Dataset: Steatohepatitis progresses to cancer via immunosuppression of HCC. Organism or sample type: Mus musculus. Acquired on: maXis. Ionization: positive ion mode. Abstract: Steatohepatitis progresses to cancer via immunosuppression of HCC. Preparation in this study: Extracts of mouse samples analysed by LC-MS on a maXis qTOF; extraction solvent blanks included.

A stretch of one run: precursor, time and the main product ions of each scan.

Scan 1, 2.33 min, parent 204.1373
peak_list = [
    (204.136,40),
    (191.115,7),
    (188.076,14),
    (188.039,5),
    (187.151,7),
    (183.021,9),
    (182.109,12),
    (182.054,10),
    (180.095,9),
    (178.054,7),
    (175.123,6),
    (175.078,5),
    (174.062,7),
    (167.101,15),
    (166.089,18),
    (162.130,9),
    (162.063,13),
    (156.037,11),
    (152.141,6),
    (146.057,13),
    (144.982,6),
    (144.082,12),
    (137.118,7),
    (132.098,8),
    (130.061,13),
    (129.101,34),
    (120.082,9),
    (119.058,7),
    (116.071,12),
    (107.083,9),
    (102.053,6),
    (101.109,10),
    (86.094,100),
    (84.079,69)
]

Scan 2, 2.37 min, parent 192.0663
peak_list = [
    (192.067,67),
    (147.062,6),
    (146.060,100),
    (128.050,11)
]

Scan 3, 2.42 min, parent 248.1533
peak_list = [
    (248.154,100),
    (240.142,3),
    (240.099,3),
    (239.104,4),
    (229.204,27),
    (227.148,5),
    (226.096,9),
    (225.092,60),
    (210.068,2),
    (197.125,3),
    (182.074,4),
    (163.040,2),
    (156.122,5),
    (155.119,22),
    (131.048,2),
    (129.141,3),
    (120.080,4),
    (120.057,4),
    (119.048,3),
    (113.072,2),
    (112.112,4),
    (91.053,4)
]

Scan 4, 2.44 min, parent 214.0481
peak_list = [
    (214.050,100),
    (207.128,6),
    (205.054,6),
    (199.051,4),
    (196.130,5),
    (196.101,8),
    (193.120,7),
    (191.116,6),
    (190.088,6),
    (186.074,3),
    (180.061,6),
    (176.076,5),
    (175.121,5),
    (170.144,7),
    (168.097,2),
    (166.038,6),
    (163.029,3),
    (141.072,5),
    (133.105,7),
    (129.099,5),
    (114.064,3),
    (111.057,6),
    (107.047,5),
    (83.030,7)
]

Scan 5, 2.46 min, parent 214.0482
peak_list = [
    (214.049,100),
    (203.063,7),
    (197.178,7),
    (195.124,5),
    (195.058,9),
    (193.065,6),
    (192.105,9),
    (190.133,8),
    (188.069,9),
    (186.170,8),
    (182.090,9),
    (181.013,4),
    (174.091,6),
    (173.071,5),
    (170.097,4),
    (152.111,7),
    (151.067,7),
    (143.088,10),
    (140.020,7),
    (121.071,6),
    (113.057,8),
    (102.040,9),
    (86.094,6),
    (84.959,9),
    (76.040,8)
]

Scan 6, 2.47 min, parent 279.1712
peak_list = [
    (279.172,65),
    (237.160,4),
    (166.087,17),
    (120.081,13),
    (87.099,3),
    (86.094,100)
]

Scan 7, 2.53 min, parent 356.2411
peak_list = [
    (356.243,58),
    (354.223,5),
    (354.159,7),
    (342.197,6),
    (339.201,5),
    (311.208,14),
    (285.192,18),
    (260.194,5),
    (256.169,5),
    (255.149,7),
    (228.175,6),
    (228.137,15),
    (227.175,20),
    (226.122,15),
    (212.091,5),
    (200.140,28),
    (199.181,39),
    (185.131,5),
    (183.114,9),
    (175.121,7),
    (169.094,7),
    (156.084,5),
    (155.118,6),
    (155.082,26),
    (143.083,5),
    (141.100,6),
    (130.086,8),
    (129.101,14),
    (127.086,10),
    (120.080,14),
    (116.069,5),
    (115.085,10),
    (110.069,5),
    (87.098,8),
    (86.095,100),
    (84.079,5)
]

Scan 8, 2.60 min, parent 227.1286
peak_list = [
    (227.129,100),
    (211.122,4),
    (210.805,3),
    (210.123,3),
    (209.118,44),
    (192.111,8),
    (191.107,24),
    (182.115,3),
    (181.124,25),
    (177.112,3),
    (167.107,3),
    (163.112,26),
    (149.098,6),
    (145.103,4),
    (136.119,3),
    (135.117,5),
    (131.085,4),
    (121.100,83),
    (119.084,6)
]

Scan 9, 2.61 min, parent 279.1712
peak_list = [
    (279.172,73),
    (277.172,5),
    (233.165,4),
    (166.087,7),
    (132.102,7),
    (121.084,15),
    (120.080,100),
    (87.096,4),
    (86.095,35)
]

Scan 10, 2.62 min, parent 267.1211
peak_list = [
    (267.121,100),
    (265.193,11),
    (265.160,6),
    (249.121,7),
    (248.091,5),
    (245.162,10),
    (226.087,4),
    (223.171,7),
    (220.137,8),
    (219.068,5),
    (215.791,4),
    (206.060,4),
    (204.178,5),
    (196.096,4),
    (194.134,8),
    (192.103,9),
    (175.125,6),
    (166.097,5),
    (164.106,4),
    (160.083,5),
    (159.092,11),
    (151.053,4),
    (150.056,5),
    (146.093,8),
    (145.053,5),
    (143.047,4),
    (135.088,4),
    (129.102,6),
    (121.062,6),
    (118.085,12),
    (117.054,10),
    (103.052,5),
    (99.054,4),
    (86.094,6),
    (84.079,14),
    (83.058,5)
]

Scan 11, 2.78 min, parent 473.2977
peak_list = [
    (473.298,100),
    (471.742,5),
    (471.275,9),
    (471.240,11),
    (471.175,5),
    (438.199,4),
    (414.194,4),
    (396.195,7),
    (368.185,7),
    (360.208,7),
    (341.263,6),
    (340.261,31),
    (297.104,5),
    (255.104,7),
    (248.131,9),
    (247.129,90),
    (237.132,4),
    (229.160,5),
    (228.179,12),
    (227.176,76),
    (225.124,4),
    (213.125,5),
    (201.127,6),
    (200.181,5),
    (199.182,74),
    (199.144,5),
    (187.109,6),
    (148.113,4),
    (136.077,5),
    (133.063,6),
    (129.104,8),
    (120.075,8),
    (110.069,8),
    (107.054,4),
    (86.094,81),
    (84.078,6)
]

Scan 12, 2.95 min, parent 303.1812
peak_list = [
    (301.170,24),
    (295.171,25),
    (287.143,25),
    (285.161,31),
    (284.209,35),
    (281.008,28),
    (243.133,44),
    (240.081,44),
    (235.118,49),
    (229.132,37),
    (220.099,50),
    (213.125,38),
    (205.125,22),
    (204.145,57),
    (203.143,100),
    (193.136,24),
    (193.086,25),
    (188.070,22),
    (187.147,25),
    (181.105,48),
    (180.101,46),
    (179.060,26),
    (161.085,23),
    (159.113,40),
    (159.092,45),
    (155.059,23),
    (151.095,22),
    (151.070,24),
    (144.099,25),
    (141.109,25),
    (133.081,27),
    (129.104,25),
    (123.040,31),
    (119.090,32),
    (110.072,43),
    (84.078,32)
]

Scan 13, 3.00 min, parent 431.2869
peak_list = [
    (429.733,21),
    (429.251,42),
    (429.224,42),
    (429.183,56),
    (427.751,20),
    (413.243,20),
    (316.132,22),
    (314.208,33),
    (300.195,79),
    (283.064,21),
    (271.060,46),
    (255.162,21),
    (245.181,32),
    (237.163,22),
    (231.172,100),
    (229.155,22),
    (229.124,22),
    (228.135,42),
    (227.111,24),
    (217.049,23),
    (216.125,76),
    (206.091,21),
    (201.123,93),
    (200.141,26),
    (188.073,32),
    (187.141,22),
    (187.107,25),
    (173.127,58),
    (173.093,22),
    (159.112,37),
    (142.117,28),
    (136.075,28),
    (120.084,26),
    (116.070,35),
    (114.067,22),
    (86.095,93)
]

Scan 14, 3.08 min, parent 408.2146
peak_list = [
    (408.220,61),
    (406.238,28),
    (406.203,30),
    (406.153,19),
    (406.119,9),
    (404.012,8),
    (390.173,9),
    (389.165,8),
    (377.198,9),
    (371.221,20),
    (323.199,8),
    (287.196,17),
    (277.157,20),
    (277.117,45),
    (261.151,14),
    (249.164,9),
    (249.126,17),
    (243.135,22),
    (233.168,13),
    (230.141,14),
    (221.090,12),
    (219.111,8),
    (197.132,11),
    (193.096,8),
    (186.091,12),
    (185.123,8),
    (175.120,9),
    (162.089,9),
    (152.083,9),
    (147.109,11),
    (136.077,44),
    (132.104,9),
    (129.100,8),
    (120.081,100),
    (116.068,12),
    (86.095,80)
]

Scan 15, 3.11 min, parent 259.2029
peak_list = [
    (259.203,100),
    (252.184,4),
    (242.073,4),
    (241.132,6),
    (233.169,4),
    (232.150,3),
    (232.072,5),
    (231.157,4),
    (222.134,4),
    (215.125,4),
    (215.092,5),
    (213.157,5),
    (212.138,6),
    (212.118,4),
    (211.147,4),
    (207.160,5),
    (190.121,3),
    (185.163,6),
    (177.091,3),
    (166.054,3),
    (161.136,9),
    (160.132,89),
    (160.038,3),
    (156.079,5),
    (146.116,19),
    (146.046,4),
    (139.038,5),
    (137.109,3),
    (134.093,4),
    (133.089,3),
    (126.092,3),
    (113.035,3),
    (106.024,4),
    (87.095,4),
    (87.025,3),
    (86.094,44)
]

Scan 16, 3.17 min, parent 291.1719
peak_list = [
    (291.175,73),
    (275.142,28),
    (273.170,24),
    (267.252,38),
    (253.158,28),
    (245.135,23),
    (241.111,23),
    (230.156,35),
    (227.159,33),
    (222.088,24),
    (215.196,28),
    (211.109,23),
    (189.116,24),
    (177.000,26),
    (163.126,25),
    (163.102,28),
    (160.111,23),
    (157.072,26),
    (146.074,24),
    (146.055,30),
    (144.101,88),
    (141.106,24),
    (140.004,26),
    (138.088,24),
    (135.083,29),
    (132.103,27),
    (129.930,26),
    (124.092,26),
    (123.107,25),
    (121.081,25),
    (120.082,76),
    (118.061,47),
    (110.070,41),
    (93.065,29),
    (86.095,100),
    (84.077,33)
]

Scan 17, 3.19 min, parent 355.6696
peak_list = [
    (355.672,23),
    (354.108,14),
    (354.074,10),
    (353.240,18),
    (340.217,11),
    (329.041,10),
    (319.125,10),
    (309.189,13),
    (309.120,12),
    (303.144,19),
    (289.741,12),
    (283.152,11),
    (283.130,10),
    (241.159,18),
    (235.126,11),
    (227.175,44),
    (219.105,10),
    (217.129,14),
    (199.183,12),
    (185.167,12),
    (177.898,10),
    (171.109,10),
    (165.092,10),
    (153.077,11),
    (146.061,12),
    (144.101,100),
    (136.078,36),
    (132.105,15),
    (126.056,10),
    (121.087,12),
    (120.079,23),
    (110.070,17),
    (99.099,15),
    (86.095,42),
    (84.079,13),
    (84.042,14)
]

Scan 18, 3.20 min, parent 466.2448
peak_list = [
    (466.243,100),
    (464.688,6),
    (464.284,15),
    (464.239,15),
    (463.282,8),
    (430.261,6),
    (390.201,5),
    (384.215,5),
    (383.716,6),
    (383.205,5),
    (373.100,5),
    (348.193,6),
    (325.179,6),
    (313.148,6),
    (300.194,6),
    (298.166,6),
    (286.151,11),
    (271.115,5),
    (265.150,9),
    (258.153,5),
    (247.140,9),
    (237.161,5),
    (237.129,6),
    (217.099,5),
    (173.130,5),
    (166.086,8),
    (162.098,5),
    (159.093,6),
    (156.078,7),
    (147.110,7),
    (141.099,5),
    (136.075,8),
    (129.100,9),
    (120.079,39),
    (102.051,5),
    (86.096,18)
]

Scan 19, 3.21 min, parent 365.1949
peak_list = [
    (363.228,100),
    (363.195,75),
    (363.147,42),
    (363.095,39),
    (345.175,47),
    (341.173,38),
    (331.191,37),
    (329.177,73),
    (319.138,39),
    (319.070,34),
    (301.178,58),
    (285.173,34),
    (283.173,50),
    (271.169,97),
    (270.119,50),
    (262.785,39),
    (262.181,43),
    (255.175,77),
    (237.166,34),
    (235.089,40),
    (234.165,39),
    (233.167,42),
    (222.118,34),
    (219.168,41),
    (201.123,62),
    (151.076,40),
    (138.075,43),
    (137.059,32),
    (132.102,54),
    (131.085,35),
    (130.064,42),
    (129.072,40),
    (122.066,37),
    (120.081,43),
    (109.056,32),
    (86.097,51)
]

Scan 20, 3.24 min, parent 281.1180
peak_list = [
    (281.119,100),
    (279.221,9),
    (279.180,6),
    (276.198,6),
    (274.096,6),
    (270.049,6),
    (264.102,9),
    (264.059,10),
    (263.101,9),
    (262.188,6),
    (258.058,8),
    (255.086,12),
    (253.136,9),
    (251.159,9),
    (234.182,6),
    (226.087,6),
    (223.149,6),
    (219.214,6),
    (213.091,9),
    (209.120,7),
    (209.073,6),
    (189.020,6),
    (187.079,8),
    (163.050,6),
    (162.112,8),
    (161.059,21),
    (149.069,7),
    (131.043,6),
    (126.100,6),
    (123.121,7),
    (120.082,19),
    (114.067,7),
    (108.079,6),
    (107.047,18),
    (83.102,9),
    (83.083,14)
]

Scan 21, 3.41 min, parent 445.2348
peak_list = [
    (445.236,100),
    (443.247,10),
    (443.147,3),
    (442.772,3),
    (427.206,3),
    (403.234,2),
    (402.220,3),
    (385.210,2),
    (331.117,3),
    (315.082,3),
    (273.124,7),
    (268.175,9),
    (267.171,36),
    (261.191,2),
    (255.116,3),
    (251.151,4),
    (250.144,41),
    (249.162,3),
    (245.188,3),
    (239.155,2),
    (226.124,3),
    (221.125,3),
    (201.128,6),
    (200.138,3),
    (185.131,4),
    (180.105,2),
    (179.067,7),
    (173.135,4),
    (154.084,2),
    (137.059,37),
    (136.080,3),
    (132.101,4),
    (129.099,4),
    (126.063,3),
    (120.080,6),
    (86.094,9)
]

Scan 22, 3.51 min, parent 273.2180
peak_list = [
    (273.219,100),
    (271.072,3),
    (264.096,4),
    (258.032,4),
    (255.165,10),
    (248.115,4),
    (237.160,9),
    (235.090,4),
    (232.137,5),
    (230.035,3),
    (228.142,4),
    (227.222,5),
    (227.136,3),
    (226.106,3),
    (219.074,11),
    (210.098,6),
    (199.183,11),
    (199.156,4),
    (198.154,4),
    (187.134,4),
    (177.097,6),
    (173.973,4),
    (172.141,5),
    (170.155,3),
    (169.062,4),
    (161.134,11),
    (160.134,78),
    (158.099,6),
    (158.023,4),
    (150.087,4),
    (147.042,4),
    (137.097,5),
    (121.063,4),
    (87.098,9),
    (86.094,79),
    (84.081,4)
]

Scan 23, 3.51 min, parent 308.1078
peak_list = [
    (308.105,13),
    (306.202,5),
    (292.108,3),
    (291.193,4),
    (290.125,5),
    (273.184,3),
    (269.304,5),
    (246.155,5),
    (240.069,3),
    (216.067,4),
    (213.125,5),
    (195.136,4),
    (193.122,3),
    (191.120,4),
    (176.106,3),
    (172.138,3),
    (170.123,3),
    (169.102,3),
    (165.129,3),
    (163.035,4),
    (162.022,3),
    (157.989,3),
    (147.090,6),
    (131.070,5),
    (130.064,100),
    (129.091,3),
    (126.058,4),
    (121.100,7),
    (109.099,3),
    (109.065,3),
    (99.080,3),
    (95.085,5),
    (95.046,3),
    (86.095,6),
    (84.081,3),
    (76.039,3)
]

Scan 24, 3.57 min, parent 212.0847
peak_list = [
    (212.085,100),
    (205.017,5),
    (204.033,11),
    (203.032,8),
    (202.018,4),
    (201.096,3),
    (195.139,3),
    (193.086,4),
    (191.073,6),
    (189.044,4),
    (188.009,3),
    (184.084,4),
    (183.073,4),
    (180.011,5),
    (175.115,4),
    (167.972,6),
    (166.120,4),
    (166.079,6),
    (165.150,5),
    (161.158,3),
    (160.125,7),
    (159.051,6),
    (154.084,6),
    (151.064,4),
    (124.049,7),
    (116.069,8),
    (109.100,6),
    (107.067,4),
    (107.046,6),
    (106.064,5),
    (98.978,5),
    (98.004,4),
    (89.056,4),
    (81.068,5)
]

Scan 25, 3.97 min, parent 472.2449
peak_list = [
    (472.247,98),
    (470.421,12),
    (470.315,26),
    (470.269,19),
    (470.217,28),
    (470.180,27),
    (469.310,36),
    (469.255,16),
    (455.299,18),
    (453.249,11),
    (452.265,12),
    (437.298,11),
    (426.195,12),
    (424.195,21),
    (349.213,19),
    (347.161,31),
    (303.170,44),
    (286.142,11),
    (272.059,11),
    (267.129,12),
    (241.990,11),
    (227.178,11),
    (224.125,27),
    (213.127,15),
    (211.149,11),
    (199.108,11),
    (195.108,12),
    (181.109,19),
    (180.103,100),
    (170.112,11),
    (168.066,15),
    (159.116,10),
    (133.054,12),
    (120.082,29),
    (102.057,14),
    (86.094,15)
]

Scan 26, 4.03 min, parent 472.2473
peak_list = [
    (472.245,52),
    (470.313,7),
    (470.281,6),
    (470.236,14),
    (470.162,7),
    (469.540,6),
    (469.357,5),
    (469.281,11),
    (453.233,6),
    (411.126,5),
    (403.455,5),
    (400.172,7),
    (386.171,6),
    (357.193,6),
    (347.157,28),
    (315.100,6),
    (313.209,6),
    (309.142,5),
    (304.173,7),
    (303.171,21),
    (301.128,5),
    (264.174,5),
    (229.154,5),
    (219.117,5),
    (213.131,5),
    (199.088,5),
    (187.109,6),
    (181.104,26),
    (180.103,100),
    (124.074,13),
    (124.046,7),
    (120.077,7),
    (119.084,7),
    (116.072,7),
    (108.003,5),
    (86.098,8)
]

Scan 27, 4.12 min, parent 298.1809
peak_list = [
    (298.182,100),
    (296.198,30),
    (296.165,24),
    (296.131,20),
    (288.172,13),
    (285.158,45),
    (280.080,17),
    (271.147,15),
    (270.181,13),
    (268.166,13),
    (265.087,14),
    (257.256,23),
    (252.166,13),
    (225.144,15),
    (217.105,19),
    (213.260,23),
    (212.160,13),
    (212.131,13),
    (205.100,13),
    (201.117,14),
    (195.115,15),
    (180.100,18),
    (179.034,15),
    (176.079,15),
    (167.109,14),
    (166.086,50),
    (161.087,16),
    (152.109,13),
    (147.041,15),
    (139.106,17),
    (133.103,18),
    (128.048,16),
    (127.096,19),
    (126.091,54),
    (112.114,22),
    (83.083,26)
]

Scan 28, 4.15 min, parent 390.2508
peak_list = [
    (388.304,55),
    (388.258,55),
    (388.234,49),
    (388.176,58),
    (373.281,49),
    (372.239,90),
    (371.262,100),
    (371.113,47),
    (356.221,40),
    (354.227,62),
    (353.238,94),
    (352.246,38),
    (347.693,35),
    (343.194,35),
    (317.214,41),
    (311.217,33),
    (306.119,32),
    (294.212,42),
    (288.243,32),
    (273.071,62),
    (265.188,36),
    (259.164,44),
    (246.049,33),
    (243.179,34),
    (234.163,37),
    (227.179,48),
    (225.164,34),
    (222.135,39),
    (210.108,44),
    (185.096,37),
    (183.126,37),
    (173.112,49),
    (166.085,42),
    (159.094,38),
    (110.926,32),
    (86.093,36)
]

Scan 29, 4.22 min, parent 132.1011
peak_list = [
    (132.101,100),
    (122.015,5),
    (113.961,8),
    (112.027,10),
    (97.028,5),
    (87.098,13),
    (86.095,91)
]

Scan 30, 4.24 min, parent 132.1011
peak_list = [
    (132.102,99),
    (129.030,7),
    (113.961,10),
    (100.940,6),
    (90.947,5),
    (87.100,4),
    (86.094,100)
]
